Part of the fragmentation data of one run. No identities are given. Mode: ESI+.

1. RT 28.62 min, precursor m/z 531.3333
159.086 → 7, 223.025 → 8, 235.080 → 14, 243.309 → 7, 272.245 → 7, 288.184 → 8, 298.154 → 7, 309.099 → 7, 311.148 → 7, 321.280 → 10, 337.272 → 20, 352.193 → 7, 365.452 → 8, 405.361 → 8, 413.176 → 15, 430.335 → 8, 431.450 → 10, 443.337 → 21, 446.222 → 49, 447.137 → 34, 449.002 → 12, 455.199 → 8, 470.963 → 22, 472.212 → 25, 473.392 → 30, 474.396 → 9, 475.274 → 99, 486.423 → 7, 487.572 → 20, 489.386 → 18, 495.495 → 17, 499.525 → 8, 501.443 → 8, 513.421 → 100, 514.256 → 25, 515.151 → 10

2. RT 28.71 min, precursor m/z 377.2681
102.902 → 5, 119.898 → 6, 123.115 → 5, 128.154 → 5, 128.953 → 46, 149.023 → 43, 190.926 → 6, 193.973 → 5, 206.975 → 9, 215.991 → 6, 234.915 → 6, 237.254 → 6, 240.118 → 5, 362.445 → 5, 377.263 → 100

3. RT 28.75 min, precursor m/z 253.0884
59.052 → 6, 81.056 → 3, 97.124 → 3, 109.004 → 5, 111.129 → 10, 113.072 → 4, 123.058 → 9, 128.953 → 5, 135.127 → 4, 137.172 → 7, 139.145 → 3, 141.086 → 3, 151.148 → 5, 165.216 → 7, 169.058 → 5, 169.949 → 4, 174.998 → 6, 177.029 → 12, 178.129 → 7, 179.146 → 6, 183.171 → 6, 189.140 → 8, 192.986 → 37, 195.167 → 20, 196.218 → 11, 197.109 → 10, 207.194 → 27, 209.145 → 4, 211.075 → 45, 217.212 → 19, 221.257 → 4, 225.099 → 6, 235.260 → 100

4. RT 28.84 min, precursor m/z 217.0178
93.103 → 4, 98.959 → 3, 111.063 → 5, 128.979 → 5, 129.907 → 9, 147.104 → 10, 154.982 → 85, 157.061 → 49, 157.972 → 7, 159.119 → 8, 161.052 → 4, 173.104 → 90, 175.932 → 4, 189.186 → 7, 199.123 → 100

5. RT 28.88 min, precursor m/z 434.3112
109.052 → 5, 170.125 → 4, 225.137 → 4, 231.155 → 5, 237.027 → 50, 247.125 → 4, 284.216 → 5, 293.361 → 6, 299.041 → 4, 309.339 → 10, 320.347 → 7, 320.996 → 15, 321.961 → 12, 322.975 → 57, 325.048 → 13, 326.089 → 5, 333.128 → 5, 346.289 → 7, 347.334 → 6, 348.993 → 20, 350.072 → 5, 352.971 → 11, 357.275 → 12, 359.229 → 5, 373.329 → 16, 374.127 → 15, 375.153 → 8, 376.321 → 20, 377.251 → 7, 385.112 → 100, 386.216 → 5, 399.397 → 6, 402.318 → 4, 407.813 → 7, 416.332 → 97, 417.178 → 53

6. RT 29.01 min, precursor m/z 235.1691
78.041 → 5, 103.004 → 4, 109.118 → 4, 113.058 → 8, 123.096 → 7, 129.008 → 15, 137.130 → 3, 151.061 → 8, 156.995 → 5, 161.063 → 16, 163.204 → 3, 165.140 → 15, 167.093 → 3, 175.139 → 27, 176.014 → 4, 177.213 → 4, 179.106 → 51, 179.985 → 8, 193.015 → 51, 194.092 → 4, 199.161 → 6, 207.142 → 4, 217.260 → 100, 218.133 → 11

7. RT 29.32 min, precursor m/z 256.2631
111.111 → 6, 118.065 → 11, 124.057 → 12, 137.116 → 10, 142.165 → 7, 147.188 → 8, 152.195 → 6, 153.171 → 10, 154.126 → 8, 164.096 → 8, 175.156 → 9, 178.115 → 19, 184.091 → 10, 186.147 → 24, 196.163 → 32, 197.210 → 40, 210.065 → 38, 214.078 → 6, 221.169 → 13, 225.243 → 9, 239.278 → 100, 240.248 → 19

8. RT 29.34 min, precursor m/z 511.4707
204.090 → 9, 214.166 → 8, 227.195 → 37, 245.065 → 7, 245.854 → 7, 265.190 → 8, 311.305 → 49, 325.373 → 19, 327.282 → 7, 361.270 → 7, 365.133 → 7, 366.221 → 13, 373.310 → 7, 381.308 → 8, 395.263 → 7, 402.999 → 10, 410.683 → 6, 415.898 → 9, 425.368 → 11, 427.222 → 14, 430.332 → 11, 431.921 → 10, 437.201 → 7, 449.228 → 13, 449.862 → 12, 451.372 → 25, 453.320 → 28, 454.398 → 8, 466.937 → 20, 468.273 → 11, 475.750 → 17, 486.669 → 7, 493.538 → 95, 494.487 → 100, 495.470 → 11, 502.911 → 33

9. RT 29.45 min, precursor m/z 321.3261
128.953 → 1, 146.185 → 1, 149.933 → 1, 164.030 → 1, 238.999 → 2, 273.807 → 1, 321.326 → 100

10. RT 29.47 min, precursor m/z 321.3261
97.134 → 4, 109.014 → 8, 125.081 → 6, 133.111 → 4, 134.976 → 8, 137.028 → 8, 141.067 → 5, 148.988 → 7, 155.130 → 8, 162.974 → 8, 169.130 → 4, 171.109 → 6, 177.225 → 4, 179.188 → 6, 181.160 → 7, 182.122 → 6, 191.095 → 4, 203.983 → 5, 209.085 → 9, 235.148 → 4, 237.140 → 7, 238.937 → 9, 247.264 → 5, 261.275 → 5, 263.298 → 13, 264.160 → 4, 265.268 → 7, 266.756 → 4, 275.231 → 7, 277.127 → 5, 278.091 → 6, 279.241 → 8, 293.207 → 15, 303.293 → 100, 304.265 → 6, 305.184 → 10

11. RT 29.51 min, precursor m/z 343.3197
93.057 → 3, 123.147 → 2, 136.102 → 2, 149.086 → 2, 155.187 → 2, 177.100 → 2, 185.150 → 3, 191.185 → 2, 193.196 → 2, 195.234 → 2, 201.205 → 5, 221.181 → 5, 238.151 → 3, 243.245 → 14, 251.103 → 2, 252.196 → 2, 253.199 → 5, 258.206 → 3, 259.115 → 8, 268.285 → 3, 276.191 → 4, 279.101 → 4, 280.130 → 4, 283.332 → 15, 285.146 → 7, 286.309 → 7, 287.198 → 7, 296.359 → 2, 298.268 → 6, 307.382 → 6, 311.235 → 2, 314.015 → 3, 317.122 → 3, 325.332 → 58, 326.271 → 7, 343.317 → 100

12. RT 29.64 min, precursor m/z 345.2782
109.092 → 1, 135.131 → 1, 137.066 → 2, 149.034 → 2, 173.154 → 1, 177.125 → 1, 181.047 → 1, 187.200 → 1, 189.149 → 1, 191.126 → 2, 201.169 → 21, 202.147 → 2, 203.083 → 2, 223.138 → 1, 231.204 → 1, 259.063 → 1, 261.236 → 2, 263.065 → 1, 287.280 → 2, 289.236 → 4, 290.170 → 2, 313.222 → 2, 327.313 → 13, 328.367 → 1, 345.274 → 100

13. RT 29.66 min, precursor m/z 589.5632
178.040 → 8, 184.088 → 8, 211.132 → 9, 241.028 → 10, 285.220 → 13, 305.105 → 8, 306.360 → 34, 324.924 → 7, 353.315 → 6, 389.394 → 8, 421.399 → 12, 431.263 → 7, 447.337 → 12, 475.490 → 7, 476.931 → 7, 496.156 → 8, 503.891 → 9, 505.219 → 55, 511.584 → 6, 515.686 → 7, 527.608 → 30, 529.409 → 28, 530.445 → 18, 531.792 → 10, 533.442 → 14, 539.510 → 7, 545.112 → 23, 546.097 → 6, 548.402 → 7, 553.672 → 30, 557.303 → 6, 559.766 → 12, 561.557 → 9, 571.489 → 56, 572.432 → 11, 573.540 → 100

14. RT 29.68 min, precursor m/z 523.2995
117.029 → 15, 193.080 → 7, 195.087 → 4, 221.134 → 10, 309.177 → 10, 325.149 → 38, 401.174 → 100, 463.221 → 5, 505.307 → 14, 506.404 → 3

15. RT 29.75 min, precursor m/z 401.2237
247.288 → 4, 273.245 → 3, 275.141 → 4, 290.033 → 4, 301.081 → 5, 311.220 → 14, 312.313 → 6, 313.208 → 4, 339.292 → 3, 340.897 → 9, 345.146 → 100, 346.175 → 18, 355.315 → 5, 359.202 → 3, 365.332 → 8, 371.365 → 5, 373.340 → 5, 383.250 → 31, 384.348 → 12, 391.890 → 4

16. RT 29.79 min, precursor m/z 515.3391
206.039 → 7, 208.169 → 7, 209.105 → 4, 270.186 → 6, 319.989 → 4, 329.311 → 4, 363.054 → 4, 369.356 → 4, 371.265 → 4, 392.474 → 4, 396.329 → 7, 410.971 → 4, 417.434 → 4, 425.254 → 4, 426.278 → 4, 430.206 → 22, 433.048 → 13, 441.374 → 8, 445.252 → 5, 452.434 → 4, 453.282 → 13, 455.173 → 45, 457.165 → 18, 458.533 → 14, 459.345 → 100, 460.313 → 6, 461.505 → 4, 471.409 → 9, 474.085 → 4, 475.850 → 5, 497.340 → 73, 498.356 → 25, 499.552 → 8, 505.881 → 3

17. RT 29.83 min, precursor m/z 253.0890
59.062 → 9, 97.085 → 7, 123.064 → 12, 125.095 → 7, 128.990 → 25, 131.069 → 13, 137.135 → 15, 138.026 → 11, 140.156 → 3, 147.092 → 5, 151.088 → 14, 169.084 → 15, 175.167 → 6, 176.948 → 5, 179.107 → 3, 181.183 → 11, 193.073 → 78, 194.139 → 4, 195.116 → 34, 196.212 → 24, 197.174 → 7, 207.230 → 21, 211.028 → 100, 212.069 → 3, 217.124 → 40, 221.081 → 3, 225.176 → 9, 236.268 → 16

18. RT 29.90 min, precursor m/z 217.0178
111.044 → 9, 112.113 → 1, 155.070 → 35, 157.097 → 4, 158.012 → 2, 173.080 → 24, 199.097 → 5, 217.018 → 100

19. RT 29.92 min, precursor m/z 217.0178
85.101 → 4, 111.054 → 16, 121.095 → 3, 129.058 → 13, 129.956 → 5, 147.090 → 4, 153.943 → 6, 155.100 → 58, 156.017 → 9, 157.149 → 53, 158.106 → 8, 173.148 → 68, 173.824 → 7, 175.115 → 4, 181.182 → 4, 199.165 → 100, 200.142 → 5, 217.017 → 33

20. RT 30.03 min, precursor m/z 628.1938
222.968 → 74, 287.069 → 10, 341.352 → 44, 342.298 → 19, 355.142 → 14, 362.025 → 10, 371.170 → 91, 388.033 → 10, 394.928 → 20, 415.283 → 13, 419.414 → 8, 439.425 → 15, 445.054 → 22, 445.673 → 12, 456.253 → 9, 479.726 → 9, 498.443 → 10, 512.195 → 9, 537.626 → 9, 541.378 → 20, 543.072 → 23, 543.846 → 11, 546.862 → 8, 551.479 → 11, 568.521 → 56, 570.750 → 17, 572.365 → 13, 583.654 → 9, 593.357 → 65, 597.262 → 16, 603.188 → 10, 609.548 → 27, 610.582 → 63, 611.548 → 100, 612.599 → 11, 618.601 → 13

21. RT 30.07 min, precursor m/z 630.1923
223.024 → 15, 224.054 → 13, 225.034 → 14, 355.180 → 10, 371.177 → 38, 372.144 → 11, 373.143 → 36, 421.417 → 12, 440.387 → 16, 445.196 → 18, 447.297 → 19, 482.859 → 16, 485.199 → 30, 525.617 → 22, 543.268 → 22, 544.421 → 11, 545.237 → 18, 546.084 → 18, 566.750 → 11, 570.203 → 28, 571.143 → 25, 572.154 → 51, 573.479 → 12, 577.339 → 18, 579.613 → 12, 584.647 → 23, 585.439 → 17, 588.346 → 25, 594.409 → 27, 595.353 → 30, 600.293 → 13, 601.390 → 14, 611.808 → 22, 612.626 → 94, 613.445 → 100, 614.231 → 11

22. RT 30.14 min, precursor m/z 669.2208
215.138 → 14, 267.235 → 8, 275.155 → 16, 295.045 → 10, 342.179 → 11, 347.268 → 10, 362.876 → 14, 383.157 → 12, 434.266 → 21, 437.403 → 21, 446.426 → 16, 468.353 → 18, 496.352 → 12, 497.145 → 10, 521.349 → 19, 537.327 → 8, 551.318 → 21, 562.929 → 27, 566.103 → 28, 571.559 → 40, 573.251 → 9, 574.706 → 13, 584.194 → 25, 585.095 → 26, 602.935 → 12, 607.346 → 15, 608.149 → 13, 609.404 → 100, 610.767 → 12, 611.518 → 21, 622.772 → 11, 631.179 → 25, 634.595 → 9, 641.965 → 34, 651.593 → 76, 652.516 → 33

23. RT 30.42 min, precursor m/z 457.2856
104.013 → 5, 114.099 → 5, 128.953 → 15, 131.022 → 5, 148.116 → 5, 150.817 → 5, 269.702 → 5, 332.661 → 5, 345.157 → 8, 356.973 → 5, 401.223 → 100

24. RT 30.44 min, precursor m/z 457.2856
126.941 → 3, 196.250 → 4, 239.077 → 6, 250.272 → 4, 253.091 → 5, 255.201 → 4, 265.050 → 4, 272.999 → 5, 293.119 → 4, 313.125 → 4, 331.130 → 6, 373.065 → 5, 383.282 → 7, 397.327 → 13, 398.823 → 8, 399.916 → 3, 401.221 → 100, 412.298 → 6, 413.197 → 5, 415.851 → 5, 422.485 → 4, 427.376 → 3, 439.401 → 35, 440.410 → 10

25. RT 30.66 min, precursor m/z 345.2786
81.067 → 4, 105.906 → 5, 125.073 → 4, 128.883 → 5, 137.030 → 4, 137.984 → 5, 149.029 → 14, 173.073 → 5, 175.190 → 5, 187.181 → 4, 191.144 → 7, 201.104 → 100, 202.133 → 9, 205.262 → 5, 217.065 → 9, 219.110 → 8, 229.169 → 5, 233.223 → 16, 243.115 → 69, 244.122 → 16, 245.140 → 4, 260.011 → 4, 261.122 → 10, 265.313 → 4, 275.212 → 4, 285.154 → 20, 286.134 → 6, 287.239 → 5, 294.169 → 4, 299.032 → 4, 303.320 → 4, 304.345 → 4, 309.278 → 10, 327.313 → 62, 328.175 → 6, 343.328 → 7

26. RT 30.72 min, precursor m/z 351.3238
95.132 → 4, 109.032 → 7, 111.109 → 8, 113.020 → 5, 125.097 → 6, 137.152 → 7, 155.198 → 4, 160.958 → 4, 167.111 → 5, 179.023 → 6, 181.123 → 5, 185.183 → 4, 189.219 → 4, 217.245 → 9, 235.273 → 3, 239.110 → 6, 261.201 → 5, 269.098 → 3, 277.218 → 5, 291.217 → 7, 292.292 → 13, 293.291 → 7, 305.290 → 5, 307.174 → 4, 315.250 → 7, 317.243 → 3, 328.197 → 4, 333.286 → 100, 334.276 → 13

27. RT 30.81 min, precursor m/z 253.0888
59.001 → 6, 83.109 → 5, 95.042 → 3, 109.136 → 7, 111.148 → 4, 127.085 → 4, 135.055 → 4, 138.123 → 7, 153.173 → 3, 168.979 → 7, 175.059 → 4, 177.043 → 4, 179.157 → 4, 192.949 → 27, 195.006 → 16, 196.159 → 5, 197.110 → 8, 203.182 → 3, 207.155 → 14, 211.000 → 45, 217.153 → 16, 225.087 → 4, 235.141 → 100, 236.206 → 11

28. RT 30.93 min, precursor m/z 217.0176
59.016 → 6, 111.064 → 21, 115.070 → 12, 129.059 → 7, 129.894 → 5, 147.036 → 4, 154.992 → 64, 157.027 → 63, 158.081 → 16, 171.115 → 12, 173.002 → 100, 175.093 → 19, 176.067 → 4, 183.056 → 4, 199.061 → 95

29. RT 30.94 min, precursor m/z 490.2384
114.081 → 3, 142.939 → 4, 164.921 → 7, 169.871 → 3, 184.889 → 14, 184.976 → 5, 184.989 → 7, 206.976 → 16, 208.984 → 6, 223.978 → 9, 224.979 → 100, 329.244 → 5, 487.203 → 8

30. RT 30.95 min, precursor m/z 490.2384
133.014 → 5, 164.975 → 10, 171.102 → 5, 185.003 → 7, 206.895 → 25, 209.014 → 6, 211.254 → 4, 221.190 → 5, 253.140 → 4, 271.258 → 4, 310.870 → 3, 321.336 → 4, 329.272 → 7, 333.298 → 4, 337.199 → 4, 361.334 → 3, 375.294 → 4, 379.211 → 9, 389.337 → 17, 400.334 → 7, 401.473 → 7, 403.187 → 10, 417.285 → 7, 419.338 → 4, 428.485 → 6, 431.400 → 44, 433.260 → 23, 434.382 → 15, 435.361 → 41, 445.702 → 3, 447.171 → 12, 448.251 → 4, 449.328 → 15, 473.363 → 100, 474.462 → 15, 482.825 → 8

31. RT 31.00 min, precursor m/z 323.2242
106.892 → 1, 109.101 → 3, 116.941 → 1, 123.116 → 2, 190.145 → 1, 264.988 → 2, 277.295 → 1, 305.284 → 1, 323.225 → 100

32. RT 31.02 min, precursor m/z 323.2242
81.068 → 3, 83.079 → 9, 97.094 → 4, 109.061 → 8, 111.031 → 5, 123.004 → 3, 125.129 → 3, 137.080 → 8, 151.064 → 4, 165.114 → 5, 168.798 → 3, 179.149 → 3, 181.172 → 7, 193.158 → 6, 197.122 → 5, 211.129 → 5, 233.259 → 10, 235.148 → 10, 239.166 → 8, 245.175 → 3, 253.233 → 9, 263.244 → 12, 264.239 → 5, 266.267 → 4, 267.258 → 4, 277.317 → 13, 278.249 → 4, 281.134 → 5, 287.220 → 7, 293.187 → 4, 295.131 → 7, 305.310 → 100, 306.290 → 12, 314.769 → 6

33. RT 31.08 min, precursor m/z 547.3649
164.835 → 10, 264.107 → 9, 278.188 → 8, 295.112 → 9, 329.341 → 10, 335.205 → 10, 337.362 → 9, 359.372 → 10, 385.277 → 10, 389.365 → 15, 390.158 → 9, 411.194 → 15, 428.384 → 16, 434.279 → 22, 443.477 → 26, 446.258 → 10, 454.134 → 11, 462.213 → 11, 463.299 → 45, 467.382 → 12, 469.296 → 17, 471.411 → 10, 484.465 → 13, 485.694 → 10, 486.710 → 16, 487.421 → 89, 488.399 → 11, 489.459 → 28, 491.380 → 11, 502.098 → 33, 503.227 → 18, 504.265 → 9, 507.056 → 10, 511.330 → 15, 529.491 → 100, 530.416 → 93

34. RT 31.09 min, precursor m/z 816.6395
97.100 → 8, 117.090 → 16, 122.986 → 6, 131.070 → 8, 133.086 → 100, 175.095 → 7, 177.112 → 37, 184.073 → 58, 200.032 → 7, 221.755 → 5, 311.889 → 6, 327.811 → 7, 331.890 → 7, 342.289 → 6, 395.774 → 6, 431.213 → 9, 461.735 → 7, 539.237 → 7, 543.347 → 7, 555.136 → 6

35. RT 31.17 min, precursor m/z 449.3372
100.078 → 6, 141.180 → 4, 151.079 → 3, 165.149 → 3, 195.163 → 5, 244.159 → 4, 281.242 → 8, 287.135 → 3, 290.236 → 7, 305.349 → 4, 308.192 → 5, 309.134 → 4, 321.303 → 3, 329.310 → 4, 330.312 → 9, 333.366 → 3, 337.272 → 9, 351.767 → 4, 355.391 → 4, 361.432 → 8, 362.334 → 6, 365.156 → 5, 379.418 → 3, 381.671 → 4, 389.299 → 16, 390.391 → 10, 391.327 → 14, 393.376 → 8, 394.353 → 9, 403.336 → 6, 405.244 → 7, 413.449 → 20, 431.398 → 100, 432.479 → 12, 433.291 → 8, 441.766 → 4

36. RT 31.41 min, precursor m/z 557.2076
183.088 → 11, 339.952 → 14, 472.130 → 4, 538.399 → 7, 540.032 → 100, 548.800 → 4

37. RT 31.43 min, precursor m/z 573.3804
135.846 → 10, 255.157 → 9, 267.006 → 6, 267.899 → 7, 284.991 → 7, 286.332 → 10, 296.105 → 7, 302.089 → 7, 312.148 → 9, 313.273 → 6, 353.172 → 8, 379.210 → 12, 391.061 → 6, 410.952 → 7, 415.092 → 10, 452.403 → 8, 475.119 → 19, 479.552 → 8, 488.173 → 26, 489.021 → 16, 490.496 → 11, 491.207 → 14, 492.342 → 6, 497.271 → 11, 501.019 → 7, 513.473 → 34, 514.141 → 12, 515.274 → 100, 528.021 → 8, 529.472 → 6, 531.329 → 13, 537.468 → 11, 555.388 → 71, 556.397 → 28, 564.468 → 34, 565.512 → 10

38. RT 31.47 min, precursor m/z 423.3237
111.149 → 3, 221.083 → 4, 237.070 → 3, 245.252 → 4, 266.952 → 5, 279.190 → 4, 283.155 → 5, 293.195 → 4, 323.305 → 3, 335.340 → 6, 339.117 → 10, 345.206 → 3, 349.360 → 4, 363.341 → 17, 365.170 → 14, 367.255 → 5, 375.409 → 3, 377.334 → 12, 379.234 → 6, 382.193 → 10, 387.379 → 4, 395.374 → 9, 396.331 → 3, 405.401 → 100, 406.371 → 18

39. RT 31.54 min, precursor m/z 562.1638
191.118 → 4, 210.994 → 4, 265.209 → 4, 328.179 → 3, 333.285 → 4, 361.393 → 100, 362.334 → 26, 374.426 → 4, 390.158 → 8, 402.201 → 5, 417.504 → 4, 421.367 → 13, 441.356 → 5, 442.364 → 4, 445.522 → 3, 459.740 → 4, 461.834 → 11, 463.841 → 3, 469.736 → 5, 475.176 → 10, 477.349 → 7, 486.656 → 7, 487.876 → 10, 490.755 → 4, 499.516 → 4, 502.474 → 14, 503.343 → 11, 509.394 → 6, 511.601 → 4, 516.679 → 19, 517.523 → 67, 519.700 → 4, 535.617 → 4, 543.478 → 33, 544.436 → 58, 545.195 → 16

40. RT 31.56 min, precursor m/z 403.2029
284.196 → 4, 290.993 → 5, 329.275 → 8, 343.275 → 4, 345.095 → 5, 347.133 → 100, 348.188 → 15, 357.397 → 3, 366.288 → 8, 367.277 → 8, 384.454 → 15, 385.344 → 26, 386.211 → 6

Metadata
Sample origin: Homo sapiens
Acquired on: LTQ Orbitrap Velos
Preparation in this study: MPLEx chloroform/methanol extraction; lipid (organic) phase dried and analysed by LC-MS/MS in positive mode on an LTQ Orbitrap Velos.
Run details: treatment: mock infection; method: lipidomics, positive mode; material: Calu-3 2B4 cells; time: 0 hours
Project: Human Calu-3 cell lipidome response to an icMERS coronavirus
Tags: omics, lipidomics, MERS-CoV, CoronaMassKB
